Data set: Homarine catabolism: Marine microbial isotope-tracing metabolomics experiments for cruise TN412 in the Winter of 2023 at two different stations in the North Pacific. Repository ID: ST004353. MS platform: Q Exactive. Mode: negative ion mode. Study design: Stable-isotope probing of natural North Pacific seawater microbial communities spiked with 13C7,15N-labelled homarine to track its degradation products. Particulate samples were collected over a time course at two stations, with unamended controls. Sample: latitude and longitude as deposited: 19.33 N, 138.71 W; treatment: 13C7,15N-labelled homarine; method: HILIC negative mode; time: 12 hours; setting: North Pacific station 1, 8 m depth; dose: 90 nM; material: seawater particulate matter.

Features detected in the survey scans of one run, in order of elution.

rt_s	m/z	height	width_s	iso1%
42	74.967	2.9e4	8	-
43	61.027	5.9e4	21	-
45	228.932	2.6e4	8	-
45	239.107	2.5e4	13	-
46	83.024	1.5e5	5	-
46	82.040	7.8e4	5	-
46	109.040	7.6e4	5	-
46	311.169	5.1e4	8	-
47	89.023	4.3e4	19	-
47	300.980	4.0e4	16	-
47	184.929	2.6e4	8	-
48	148.112	3.2e4	7	-
48	564.722	3.2e4	7	-
50	79.956	2.7e4	7	-
50	78.918	2.7e4	24	-
52	283.630	3.5e4	12	-
52	151.039	2.6e4	10	-
53	212.875	3.3e4	30	-
54	100.039	2.7e4	6	-
54	82.960	2.6e4	7	-
54	112.985	2.5e4	11	-
56	115.003	3.1e4	8	-
57	114.935	7.0e4	19	-
57	61.027	6.2e4	43	-
57	227.097	2.4e4	7	-
58	61.004	6.8e4	41	-
58	61.017	6.6e4	10	-
59	96.976	4.2e4	18	-
59	325.185	3.8e4	28	-
60	213.074	1.3e5	8	-
60	148.025	3.2e4	30	-
61	249.046	3.4e4	18	-
62	432.816	2.5e4	9	-
62	239.107	2.3e4	12	-
63	61.009	5.1e4	11	-
63	103.998	4.2e4	40	-
63	61.011	3.6e4	7	-
63	222.970	3.1e4	24	-
64	206.046	3.8e4	19	-
64	212.018	4.4e4	29	-
64	206.163	3.1e4	13	-
65	161.957	3.7e4	8	-
67	61.005	6.5e4	15	-
67	227.091	3.1e4	13	-
68	146.965	3.6e4	20	-
68	162.939	2.5e4	7	-
69	114.935	5.7e4	6	-
70	311.169	4.9e4	33	-
70	238.128	4.6e4	73	-
71	106.040	1.3e5	5	-
71	115.003	2.3e4	12	-
71	99.044	2.3e4	6	-
72	89.023	3.6e4	18	-
72	248.901	2.8e4	10	-
73	83.024	1.6e5	7	-
73	109.040	8.8e4	6	-
73	165.040	8.2e4	7	-
73	61.027	6.9e4	4	-
73	82.040	6.5e4	8	-
73	71.013	3.7e4	10	-
74	479.071	4.6e4	12	-
74	184.007	4.5e4	6	-
76	61.017	5.3e4	18	-
76	111.019	3.7e4	36	-
76	432.817	2.5e4	8	-
77	170.996	5.5e4	77	-
78	429.074	8.1e4	16	-
78	114.935	6.5e4	9	-
78	503.254	3.5e4	9	-
78	95.975	2.8e4	5	-
79	365.061	1.6e5	12	-
79	665.304	8.4e4	24	-
79	443.089	5.9e4	13	-
79	401.028	4.1e4	7	-
79	426.968	3.9e4	12	-
79	206.163	3.6e4	6	-
79	415.058	3.5e4	10	-
79	146.965	2.9e4	8	-
80	283.629	3.4e4	18	-
82	393.093	2.8e4	7	-
82	157.012	2.8e4	21	-
83	379.077	8.6e4	11	-
83	206.046	4.7e4	17	-
83	162.947	2.6e4	10	-
83	285.019	2.5e4	5	-
84	445.212	6.7e4	8	-
84	329.080	4.0e4	8	-
85	333.055	4.4e4	5	-
86	287.033	1.4e5	7	-
86	331.059	5.8e4	10	-
87	109.040	1.9e5	5	-
87	349.203	1.2e5	15	-
87	63.999	8.4e4	78	-
87	239.129	7.2e4	6	-
87	251.096	5.1e4	8	-
88	387.170	1.5e5	7	-
88	236.096	6.9e4	4	-
88	168.989	5.6e4	4	-
88	363.182	4.5e4	38	-
88	61.017	8.7e4	6	-
88	285.114	2.9e4	8	-
89	141.000	1.4e5	20	-
89	61.036	8.2e4	11	-
89	251.051	4.9e4	6	-
90	309.171	2.0e5	11	-
90	212.018	8.7e4	17	-
90	227.202	7.1e4	19	-
90	287.129	4.5e4	7	-
90	323.186	3.5e4	6	-
91	265.145	1.1e5	8	-
91	239.140	7.4e4	31	-
91	313.181	7.1e4	17	-
91	221.155	6.6e4	25	-
91	335.187	6.3e4	25	-
91	148.112	5.7e4	22	-
91	315.161	4.3e4	10	-
91	222.886	4.3e4	17	-
91	236.105	3.7e4	7	-
92	212.132	8.0e4	17	-
92	135.970	6.5e4	9	-
92	139.017	5.3e4	6	-
92	197.154	3.8e4	7	-
93	171.009	7.2e4	5	-
93	61.004	6.9e4	4	-
94	61.115	2.0e5	36	-
94	329.128	1.6e5	6	-
94	212.875	6.4e4	19	-
94	211.279	6.4e4	18	-
94	241.145	4.1e4	7	-
95	401.088	1.3e5	13	-
95	179.071	1.1e5	7	-
95	203.013	7.4e4	6	-
95	165.040	6.2e4	12	-
95	473.283	6.1e4	12	-
95	351.182	5.8e4	13	-
95	345.171	5.7e4	15	-
95	333.171	5.5e4	18	-
95	247.134	5.1e4	6	-
96	118.992	2.2e5	5	-
96	61.027	9.7e4	18	-
96	283.638	6.1e4	148	-
96	166.957	3.1e4	8	-
97	61.001	1.8e5	7	-
97	185.154	9.1e4	10	-
97	251.165	6.3e4	11	-
97	61.009	4.8e4	13	-
98	61.017	1.1e5	7	-
98	215.092	5.3e4	10	-
98	331.156	4.2e4	11	-
98	80.916	4.2e4	15	-
98	253.145	3.8e4	9	-
99	225.113	8.1e4	7	-
99	333.208	7.8e4	19	-
99	206.046	4.4e4	16	-
99	213.150	4.4e4	11	-
100	173.005	1.6e5	9	-
100	173.118	1.1e5	7	-
100	288.998	7.7e4	7	-
100	272.260	5.1e4	17	-
100	115.039	4.8e4	12	-
100	133.065	3.3e4	6	-
101	405.177	1.4e5	9	-
101	382.819	3.8e4	9	-
102	89.042	4.7e4	8	-
102	169.086	4.2e4	8	-
102	129.055	3.1e4	11	-
103	214.080	1.7e5	14	-
103	225.007	7.7e4	6	-
103	109.040	7.0e4	12	-
103	331.192	5.8e4	21	-
103	71.013	4.6e4	13	-
103	199.134	3.8e4	8	-
103	187.134	3.3e4	7	-
103	119.001	3.1e4	9	-
104	199.097	1.6e5	7	-
104	129.015	9.5e4	8	-
104	313.145	7.1e4	12	-
104	196.170	5.2e4	21	-
105	221.082	5.3e4	11	-
105	459.188	3.7e4	12	-
106	177.091	1.4e5	7	-
106	119.049	4.6e4	12	-
106	417.229	4.1e4	15	-
106	155.107	3.5e4	9	-
106	235.098	3.5e4	6	-
107	191.107	1.6e5	8	-
107	257.155	8.5e4	11	-
108	241.072	5.0e4	10	-
108	271.086	5.0e4	8	-
108	274.049	4.8e4	9	-
108	160.084	4.3e4	9	-
108	165.055	4.1e4	5	-
108	223.097	3.2e4	11	-
108	193.014	2.7e4	6	-
109	173.023	9.5e4	7	-
109	201.113	3.7e4	7	-
110	111.019	4.7e4	33	-
110	165.092	4.0e4	11	-
110	227.071	3.9e4	14	-
110	405.144	2.8e4	7	-
111	179.034	1.1e5	7	-
111	162.959	4.7e4	12	-
112	216.966	1.0e5	7	-
112	347.187	6.0e4	37	-
112	505.193	4.4e4	17	-
112	163.076	4.4e4	8	-
112	283.630	3.5e4	22	-
113	114.935	7.4e4	13	-
113	375.167	4.8e4	11	-
113	371.135	3.4e4	6	-
113	239.107	2.3e4	8	-
114	222.970	2.7e4	9	-
114	185.081	1.2e5	7	-
114	435.188	7.9e4	10	-
114	153.091	6.1e4	8	-
114	329.176	5.6e4	25	-
114	310.878	4.0e4	5	-
114	178.933	3.4e4	15	-
114	96.976	3.0e4	11	-
115	212.132	4.6e4	28	-
115	206.163	3.3e4	7	-
116	178.843	2.3e5	8	-
116	180.840	1.9e5	9	-
116	159.007	1.4e5	5	-
116	419.208	1.3e5	10	23
116	165.019	1.0e5	5	-
116	320.717	6.8e4	7	-
116	311.751	6.7e4	4	-
116	159.026	4.5e4	5	-
116	275.166	3.5e4	8	-
116	248.902	2.6e4	5	-
117	383.882	1.8e5	6	-
117	178.839	1.1e5	9	-
117	185.118	6.4e4	18	-
117	135.044	6.0e4	17	-
117	95.916	5.6e4	8	-
117	313.750	3.7e4	5	-
117	117.018	2.5e4	22	-
118	381.882	2.1e5	6	-
118	604.852	2.0e5	7	-
118	606.852	1.5e5	7	-
118	157.010	1.3e5	6	-
118	394.844	8.0e4	6	-
118	225.077	7.1e4	9	-
118	167.877	7.0e4	7	-
118	169.877	5.2e4	8	-
118	302.785	3.7e4	6	-
118	318.718	3.6e4	6	-
119	322.715	7.2e4	6	-
119	560.876	4.1e4	13	-
119	253.108	3.2e4	7	-
120	291.161	1.2e5	12	-
120	182.837	3.7e4	7	-
121	241.108	6.7e4	8	-
121	61.006	3.6e4	8	-
121	166.957	3.4e4	29	-
121	209.082	3.3e4	9	-
122	329.125	6.3e4	9	-
122	421.172	4.6e4	14	-
122	79.956	3.6e4	10	-
123	145.086	1.1e5	6	-
123	112.984	8.4e4	7	-
123	173.118	3.5e4	6	-
124	213.964	8.8e4	6	-
124	133.032	3.2e4	15	-
125	117.045	7.4e4	8	-
125	325.185	4.4e4	11	-
125	107.035	3.3e4	7	-
125	288.623	2.8e4	5	-
126	289.145	5.9e4	10	-
126	91.029	5.1e4	8	-
126	118.957	4.3e4	16	-
127	214.080	1.3e5	48	-
127	288.122	1.0e5	9	-
127	577.251	7.5e4	7	-
127	160.051	5.2e4	7	-
127	146.024	5.0e4	34	-
127	514.325	4.7e4	13	-
127	178.934	3.1e4	13	-
128	193.108	1.9e5	6	-
128	105.055	1.0e5	6	-
128	179.034	4.9e4	9	-
129	224.985	1.7e5	6	-
129	61.010	3.5e4	15	-
130	310.878	5.1e4	10	-
130	300.980	3.8e4	41	-
130	155.034	3.8e4	10	-
130	163.076	2.2e4	6	-
131	199.007	1.7e5	6	-
131	138.019	1.1e5	7	-
131	283.119	9.7e4	12	-
131	401.241	6.0e4	13	-
131	338.245	5.9e4	15	-
131	311.169	3.9e4	16	-
131	212.875	3.4e4	11	-
131	211.279	3.0e4	24	-
131	119.001	2.8e4	8	-
132	151.039	1.0e5	10	-
132	300.182	9.7e4	9	-
132	61.005	7.2e4	18	-
132	255.088	6.7e4	8	-
132	169.014	3.7e4	12	-
132	184.007	3.6e4	9	-
132	231.124	3.1e4	4	-
133	137.023	1.4e5	6	-
133	228.161	1.2e5	6	-
134	129.055	1.0e5	6	-
134	92.021	9.7e4	5	-
134	154.087	8.3e4	11	-
134	61.017	7.8e4	6	-
134	211.097	6.3e4	17	-
134	187.134	5.3e4	6	-
134	82.960	3.0e4	8	-
135	375.130	1.3e5	8	-
135	141.001	8.8e4	35	-
135	61.004	8.1e4	14	-
135	190.062	5.0e4	11	-
135	198.905	3.9e4	5	-
136	225.161	2.3e5	9	-
136	183.102	8.0e4	7	-
136	199.097	6.0e4	10	-
137	305.125	2.1e5	5	-
137	287.129	1.1e5	5	-
137	319.140	6.2e4	9	-
137	195.066	5.3e4	5	-
137	153.019	4.3e4	7	-
137	347.187	4.0e4	7	-
137	164.035	3.7e4	4	-
137	213.044	1.1e5	3	-
137	201.076	1.1e5	11	-
137	360.240	1.0e5	5	-
137	215.092	9.7e4	8	-
137	163.039	9.1e4	6	-
137	61.027	7.5e4	35	-
137	337.151	7.5e4	4	-
137	365.197	7.4e4	5	-
137	273.098	6.0e4	9	-
137	223.061	5.3e4	4	-
137	243.087	5.1e4	16	-
137	225.077	4.6e4	10	-
137	403.213	4.0e4	9	-
137	363.182	4.0e4	11	-
137	183.066	3.9e4	4	-
137	367.213	3.8e4	9	-
137	123.044	2.9e4	4	-
138	245.103	1.8e5	4	-
138	173.118	1.6e5	4	-
138	214.145	1.5e5	4	-
138	291.109	1.4e5	4	-
138	185.081	1.0e5	5	-
138	241.072	8.9e4	8	-
138	159.065	8.6e4	3	-
138	143.071	8.5e4	4	-
138	379.116	8.1e4	5	-
138	187.061	6.7e4	5	-
138	171.066	6.5e4	13	-
138	169.086	5.9e4	13	-
138	147.056	5.8e4	5	-
138	257.103	5.2e4	5	-
138	181.991	5.0e4	5	-
138	217.108	4.4e4	5	-
138	202.109	3.4e4	6	-
139	261.135	1.8e5	5	-
139	199.061	1.0e5	5	-
139	204.124	7.2e4	6	-
139	122.071	3.4e4	5	-
139	227.063	3.1e4	13	-
139	80.916	3.1e4	11	-
139	140.071	2.6e4	6	-
140	94.992	4.0e4	10	-
140	79.956	2.9e4	17	-
140	117.018	2.8e4	10	-
141	61.036	7.9e4	49	-
141	212.132	4.8e4	94	-
142	169.098	1.8e5	104	-
142	96.959	1.1e5	17	-
142	366.844	5.0e4	5	-
144	212.875	3.2e4	12	-
145	248.901	3.4e4	15	-
145	222.970	3.0e4	19	-
146	101.060	1.8e5	28	-
146	61.017	7.0e4	26	-
147	117.928	3.7e4	8	-
147	300.980	3.4e4	10	-
148	83.049	3.1e4	10	-
148	114.935	6.4e4	25	-
149	106.040	1.8e5	9	-
149	90.970	3.9e4	11	-
149	199.170	3.5e4	8	-
150	96.976	4.2e4	29	-
151	61.027	5.5e4	7	-
151	139.006	4.7e4	16	-
151	417.229	3.6e4	20	-
151	96.008	2.9e4	16	-
152	83.024	1.0e5	5	-
152	94.029	3.3e4	13	-
153	208.110	7.0e4	27	-
153	310.878	4.8e4	30	-
153	166.957	3.5e4	17	-
153	393.957	2.8e4	18	-
